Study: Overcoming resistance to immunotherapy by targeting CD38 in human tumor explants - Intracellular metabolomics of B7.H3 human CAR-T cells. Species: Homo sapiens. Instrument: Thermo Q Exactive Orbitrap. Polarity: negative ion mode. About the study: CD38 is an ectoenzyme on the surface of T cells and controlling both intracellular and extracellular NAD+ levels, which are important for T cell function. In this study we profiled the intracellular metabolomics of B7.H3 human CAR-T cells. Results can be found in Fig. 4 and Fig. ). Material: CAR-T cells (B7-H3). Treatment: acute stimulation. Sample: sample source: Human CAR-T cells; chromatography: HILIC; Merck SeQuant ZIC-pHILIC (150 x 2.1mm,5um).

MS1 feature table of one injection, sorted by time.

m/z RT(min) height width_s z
124.988 12.63 1.8e5 26 -
358.041 12.65 3.8e5 14 -
349.041 12.65 2.4e5 21 -
331.030 12.67 6.5e5 25 -
247.009 12.67 2.5e5 13 -
263.040 12.69 2.2e5 24 -
194.905 12.71 1.4e6 30 -
272.883 12.71 5.7e5 37 -
195.905 12.71 2.3e5 30 -
291.035 12.73 3.2e5 28 -
208.934 12.73 2.8e5 31 -
273.025 12.73 2.6e5 25 -
303.035 12.73 2.3e5 29 -
301.020 12.73 2.1e5 18 -
289.020 12.73 1.9e5 23 -
135.945 12.75 2.9e5 32 -
194.939 12.75 2.6e5 317 -
170.997 12.75 2.4e5 30 -
354.960 12.75 2.3e5 11 -
318.023 12.75 2.1e5 13 -
276.982 12.75 2.0e5 11 -
396.865 12.75 1.6e5 40 -
310.902 12.77 3.2e5 37 -
370.869 12.79 1.6e5 24 -
292.891 12.81 3.2e5 36 -
154.965 12.81 2.9e5 17 -
359.025 12.83 1.3e6 13 1
361.041 12.83 1.9e5 21 -
259.045 12.85 8.4e5 14 1
357.010 12.85 6.7e5 14 1
281.052 12.85 6.3e5 10 -
182.993 12.85 2.6e5 17 -
185.009 12.85 2.2e5 26 -
115.999 12.85 2.2e5 52 -
201.004 12.85 1.7e5 13 -
343.031 12.85 1.7e5 13 -
307.064 12.92 4.4e5 14 -
94.993 12.92 1.8e5 56 -
189.040 12.94 1.6e5 32 -
521.983 12.96 7.0e5 15 1
